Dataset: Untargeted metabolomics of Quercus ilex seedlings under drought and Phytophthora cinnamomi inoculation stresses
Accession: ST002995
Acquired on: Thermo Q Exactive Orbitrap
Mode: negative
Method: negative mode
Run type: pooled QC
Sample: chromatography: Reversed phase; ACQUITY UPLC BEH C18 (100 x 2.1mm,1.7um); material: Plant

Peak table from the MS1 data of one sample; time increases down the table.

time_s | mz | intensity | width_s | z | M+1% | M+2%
548 | 339.2537 | 9.9e5 | 3 | 1 | 29 | -
549 | 693.3850 | 3.7e6 | 3 | 1 | 41 | -
549 | 131.9442 | 1.8e6 | 4 | - | - | -
549 | 349.2148 | 4.1e6 | 3 | 1 | 20 | 28
549 | 112.9815 | 3.0e6 | 5 | - | - | -
549 | 309.2069 | 2.3e6 | 4 | 1 | 20 | -
549 | 761.3728 | 1.5e6 | 3 | 1 | 42 | -
551 | 144.9232 | 3.2e6 | 2 | - | - | -
552 | 91.0036 | 4.4e6 | 4 | - | - | -
552 | 831.3759 | 8.6e5 | 3 | 1 | 53 | -
552 | 763.3883 | 5.5e6 | 3 | 1 | 42 | 11
552 | 781.3469 | 1.5e6 | 3 | 1 | 55 | 15
553 | 825.4641 | 4.4e6 | 3 | 1 | 51 | 18
553 | 561.2915 | 3.2e6 | 3 | 1 | 33 | 9
553 | 893.4513 | 1.4e6 | 3 | 1 | 45 | -
553 | 239.0672 | 2.0e6 | 3 | 1 | 11 | -
554 | 575.3068 | 1.1e6 | 3 | 1 | 32 | -
555 | 112.9816 | 2.8e6 | 4 | - | - | -
555 | 233.1545 | 2.3e6 | 3 | 1 | 17 | -
556 | 144.9233 | 3.8e6 | 11 | - | - | -
556 | 131.9442 | 1.9e6 | 6 | - | - | -
556 | 91.0036 | 4.5e6 | 7 | 1 | 3 | -
557 | 269.1311 | 4.7e6 | 3 | 1 | 16 | -
558 | 341.2693 | 3.0e6 | 3 | 1 | 24 | -
558 | 99.9257 | 1.1e6 | 25 | - | - | -
560 | 78.9591 | 2.0e6 | 3 | - | - | -
560 | 112.9897 | 3.2e6 | 16 | - | - | -
561 | 387.2862 | 1.4e6 | 3 | 1 | 27 | -
561 | 747.3932 | 8.0e5 | 2 | 1 | 48 | -
562 | 679.4058 | 1.5e6 | 3 | 1 | 45 | 13
562 | 533.3481 | 4.3e6 | 3 | 1 | 32 | 7
562 | 487.3426 | 3.8e6 | 2 | 1 | 32 | 7
562 | 555.3299 | 1.9e6 | 2 | 1 | 33 | -
562 | 623.3174 | 7.8e5 | 3 | 1 | 34 | -
563 | 78.9590 | 2.2e6 | 5 | - | - | -
564 | 91.0036 | 4.1e6 | 6 | - | - | -
564 | 283.1372 | 1.7e6 | 6 | 1 | 17 | 6
565 | 825.4642 | 5.6e6 | 3 | 1 | 49 | 15
565 | 893.4515 | 2.0e6 | 2 | 1 | 50 | 15
566 | 78.9590 | 2.0e6 | 2 | - | - | -
566 | 360.2754 | 1.2e6 | 2 | 1 | 21 | -
567 | 91.0037 | 3.7e6 | 3 | - | - | -
568 | 91.0036 | 3.9e6 | 2 | - | - | -
568 | 413.2543 | 8.2e5 | 3 | 1 | 27 | -
569 | 184.9158 | 1.2e6 | 81 | - | - | -
569 | 131.9442 | 2.0e6 | 17 | - | - | -
569 | 78.9590 | 2.0e6 | 8 | - | - | -
570 | 277.1443 | 9.9e5 | 3 | 1 | 20 | -
570 | 144.9233 | 3.6e6 | 16 | - | - | -
570 | 89.0244 | 1.2e6 | 106 | - | - | -
573 | 115.9205 | 6.0e6 | 33 | - | - | -
574 | 112.9820 | 3.6e6 | 13 | - | - | -
574 | 99.9257 | 1.2e6 | 5 | - | - | -
575 | 197.9631 | 1.3e6 | 19 | - | - | -
576 | 313.2383 | 1.8e6 | 3 | 1 | 22 | -
576 | 221.1545 | 2.3e6 | 3 | 1 | 18 | -
577 | 91.0036 | 4.2e6 | 8 | 1 | 3 | -
577 | 298.1561 | 1.3e6 | 3 | 1 | 10 | -
577 | 99.9257 | 1.0e6 | 3 | - | - | -
579 | 269.1311 | 1.1e6 | 3 | 1 | 14 | -
579 | 91.0037 | 3.3e6 | 3 | - | - | -
579 | 291.1965 | 1.5e6 | 3 | 1 | 23 | -
582 | 361.1995 | 4.2e6 | 3 | 1 | 23 | 2
582 | 429.1868 | 1.7e6 | 3 | 1 | 22 | -
584 | 115.9206 | 5.6e6 | 2 | - | - | -
584 | 471.3477 | 7.7e5 | 3 | 1 | 31 | -
585 | 633.3794 | 7.6e5 | 2 | 1 | 45 | -
586 | 91.0036 | 4.0e6 | 5 | - | - | -
586 | 132.9233 | 7.8e5 | 186 | - | - | -
587 | 250.1447 | 6.3e6 | 2 | 1 | 15 | -
587 | 78.9590 | 2.0e6 | 6 | - | - | -
587 | 669.3491 | 1.7e6 | 4 | 1 | 41 | 12
587 | 99.9257 | 1.3e6 | 11 | - | - | -
587 | 131.9442 | 2.2e6 | 11 | - | - | -
587 | 78.9591 | 1.8e6 | 2 | - | - | -
588 | 144.9233 | 3.5e6 | 9 | - | - | -
588 | 365.1400 | 1.2e6 | 5 | 1 | 23 | -
588 | 315.2538 | 9.0e5 | 2 | 1 | 23 | -
592 | 91.0036 | 3.8e6 | 7 | - | - | -
593 | 99.9257 | 1.2e6 | 6 | - | - | -
594 | 306.9188 | 7.5e5 | 234 | - | - | -
595 | 78.9591 | 2.0e6 | 3 | - | - | -
595 | 114.9896 | 2.2e6 | 177 | - | - | -
595 | 99.9257 | 1.2e6 | 2 | - | - | -
596 | 295.2276 | 3.3e6 | 3 | 1 | 20 | -
597 | 91.0036 | 3.6e6 | 4 | - | - | -
597 | 265.1478 | 1.2e6 | 16 | - | - | -
597 | 144.9233 | 3.4e6 | 2 | - | - | -
598 | 492.3541 | 7.7e5 | 3 | 1 | 30 | -
598 | 91.0036 | 4.2e6 | 3 | - | - | -
598 | 144.9236 | 2.9e6 | 3 | - | - | -
598 | 266.9189 | 2.8e6 | 77 | - | - | -
598 | 669.3491 | 9.8e5 | 3 | 1 | 35 | 17
600 | 789.3525 | 7.3e6 | 2 | 1 | 38 | 12
600 | 857.3400 | 2.5e6 | 2 | 1 | 44 | 14
600 | 773.3366 | 1.1e6 | 3 | 1 | 43 | -
600 | 311.2226 | 1.3e6 | 2 | 1 | 23 | -
601 | 99.9257 | 1.2e6 | 4 | - | - | -
603 | 78.9590 | 1.9e6 | 8 | - | - | -
603 | 241.0721 | 8.9e5 | 25 | - | - | -
604 | 333.1352 | 4.0e6 | 3 | 1 | 14 | 4
604 | 401.1225 | 1.5e6 | 3 | 1 | 15 | -
604 | 419.3014 | 9.7e5 | 3 | 1 | 29 | -
604 | 112.9819 | 3.1e6 | 8 | - | - | -
604 | 613.2805 | 1.3e6 | 2 | - | - | -
605 | 562.3148 | 6.5e6 | 2 | 1 | 30 | 8
605 | 112.9819 | 3.1e6 | 5 | - | - | -
605 | 630.3021 | 1.0e6 | 2 | 1 | 32 | -
605 | 614.2846 | 8.5e5 | 2 | 1 | 19 | -
605 | 91.0036 | 4.1e6 | 10 | - | - | -
605 | 298.1562 | 1.2e6 | 6 | - | - | -
606 | 789.3526 | 5.6e6 | 2 | 1 | 46 | 10
606 | 857.3398 | 1.8e6 | 2 | 1 | 40 | 14
606 | 773.3366 | 9.0e5 | 2 | 1 | 45 | -
606 | 474.2625 | 2.9e6 | 2 | 1 | 28 | -
606 | 527.2858 | 7.9e5 | 2 | 1 | 34 | -
606 | 365.2306 | 2.3e6 | 2 | 1 | 19 | -
606 | 433.2186 | 1.0e6 | 2 | 1 | 23 | -
607 | 471.3477 | 5.3e6 | 2 | 1 | 34 | 7
607 | 517.3531 | 2.1e6 | 2 | 1 | 32 | -
607 | 607.3226 | 1.0e6 | 2 | 1 | 39 | -
607 | 297.1527 | 6.8e6 | 6 | - | - | -
607 | 539.3351 | 2.3e6 | 2 | 1 | 32 | -
607 | 131.9442 | 2.2e6 | 18 | - | - | -
608 | 379.1558 | 2.2e6 | 5 | 1 | 19 | -
609 | 112.9819 | 3.1e6 | 4 | - | - | -
609 | 647.3282 | 7.5e5 | 2 | 1 | 33 | -
610 | 645.2582 | 1.4e6 | 2 | 1 | 41 | 15
610 | 549.2835 | 1.2e6 | 2 | 1 | 25 | 26
610 | 695.2870 | 2.1e6 | 2 | 1 | 33 | 10
610 | 611.2836 | 1.5e6 | 2 | 1 | 34 | -
610 | 144.9237 | 3.3e6 | 2 | - | - | -
611 | 562.3147 | 7.4e6 | 2 | 1 | 29 | 7
611 | 144.9233 | 3.5e6 | 7 | - | - | -
611 | 212.9107 | 2.3e6 | 91 | - | - | -
611 | 98.9391 | 1.4e6 | 198 | - | - | -
611 | 112.9822 | 3.2e6 | 4 | - | - | -
611 | 630.3024 | 1.4e6 | 2 | 1 | 32 | -
611 | 99.9257 | 1.2e6 | 5 | - | - | -
612 | 474.2625 | 4.4e6 | 2 | 1 | 23 | 4
612 | 112.9815 | 2.9e6 | 6 | - | - | -
612 | 542.2498 | 8.0e5 | 2 | - | - | -
613 | 78.9590 | 2.1e6 | 7 | - | - | -
613 | 112.9920 | 9.5e5 | 17 | - | - | -
613 | 997.5167 | 8.4e5 | 4 | 1 | 58 | -
613 | 115.9205 | 6.8e6 | 21 | - | - | -
614 | 198.9315 | 9.3e5 | 104 | - | - | -
614 | 128.9496 | 1.1e6 | 167 | - | - | -
615 | 723.3806 | 4.9e6 | 2 | 1 | 37 | 11
615 | 471.3477 | 2.1e6 | 2 | 1 | 31 | -
615 | 539.3351 | 1.7e6 | 2 | 1 | 33 | -
615 | 791.3683 | 1.3e6 | 2 | 1 | 40 | -
615 | 517.3529 | 1.2e6 | 2 | 1 | 39 | -
615 | 695.2869 | 1.7e6 | 3 | 1 | 35 | 10
615 | 611.2835 | 1.4e6 | 3 | 1 | 36 | -
615 | 645.2583 | 1.1e6 | 2 | 1 | 47 | -
615 | 549.2835 | 9.4e5 | 2 | 1 | 28 | 27
616 | 478.3901 | 1.5e6 | 3 | 1 | 33 | -
616 | 553.2629 | 3.0e6 | 4 | 1 | 27 | -
616 | 485.2756 | 5.8e6 | 5 | 1 | 31 | 5
617 | 299.2589 | 3.9e6 | 2 | 1 | 21 | -
617 | 249.1495 | 3.2e6 | 2 | 1 | 18 | -
617 | 112.9818 | 3.3e6 | 9 | - | - | -
618 | 144.9233 | 3.6e6 | 2 | - | - | -
618 | 99.9257 | 1.2e6 | 6 | - | - | -
619 | 723.3806 | 3.3e6 | 2 | 1 | 40 | 8
619 | 564.3303 | 2.2e6 | 2 | 1 | 26 | -
620 | 791.3681 | 9.4e5 | 2 | 1 | 46 | -
620 | 428.2076 | 8.3e5 | 2 | 1 | 33 | -
620 | 577.2684 | 3.3e6 | 3 | 1 | 33 | 9
620 | 593.2730 | 3.0e6 | 3 | 1 | 29 | 7
620 | 476.2781 | 2.0e6 | 2 | 1 | 25 | -
622 | 519.3687 | 1.6e6 | 3 | 1 | 30 | -
622 | 99.9257 | 1.3e6 | 3 | - | - | -
622 | 91.0036 | 3.7e6 | 25 | - | - | -
622 | 587.3563 | 1.2e6 | 3 | 1 | 33 | -
623 | 377.1613 | 1.5e6 | 3 | 1 | 19 | -
623 | 112.9897 | 3.1e6 | 169 | - | - | -
623 | 561.3277 | 7.2e6 | 2 | 1 | 32 | 8
623 | 629.3154 | 1.4e6 | 2 | 1 | 35 | 8
624 | 175.0247 | 9.9e5 | 3 | - | - | -
624 | 883.4697 | 8.4e5 | 3 | 1 | 51 | 16
625 | 699.3804 | 4.0e6 | 2 | 1 | 36 | 9
625 | 767.3679 | 1.1e6 | 2 | 1 | 46 | -
625 | 112.9818 | 3.5e6 | 3 | - | - | -
625 | 564.3303 | 2.8e6 | 2 | 1 | 28 | -
626 | 476.2781 | 2.2e6 | 2 | 1 | 27 | -
626 | 99.9257 | 1.1e6 | 3 | - | - | -
626 | 115.9205 | 6.5e6 | 10 | - | - | -
626 | 577.2684 | 1.9e6 | 3 | 1 | 32 | -
627 | 393.1716 | 7.4e6 | 14 | 1 | 21 | 4
627 | 529.1462 | 1.2e6 | 15 | 1 | 27 | -
627 | 112.9814 | 2.9e6 | 4 | - | - | -
627 | 461.1591 | 2.6e6 | 14 | 1 | 26 | -
627 | 379.1558 | 1.6e6 | 6 | 1 | 21 | -
628 | 102.9319 | 1.2e6 | 186 | - | - | -
628 | 116.9209 | 8.5e5 | 101 | - | - | -
628 | 279.1634 | 1.7e6 | 3 | 1 | 18 | -
628 | 561.3277 | 6.1e6 | 2 | 1 | 29 | 8
628 | 629.3153 | 1.2e6 | 2 | 1 | 27 | -
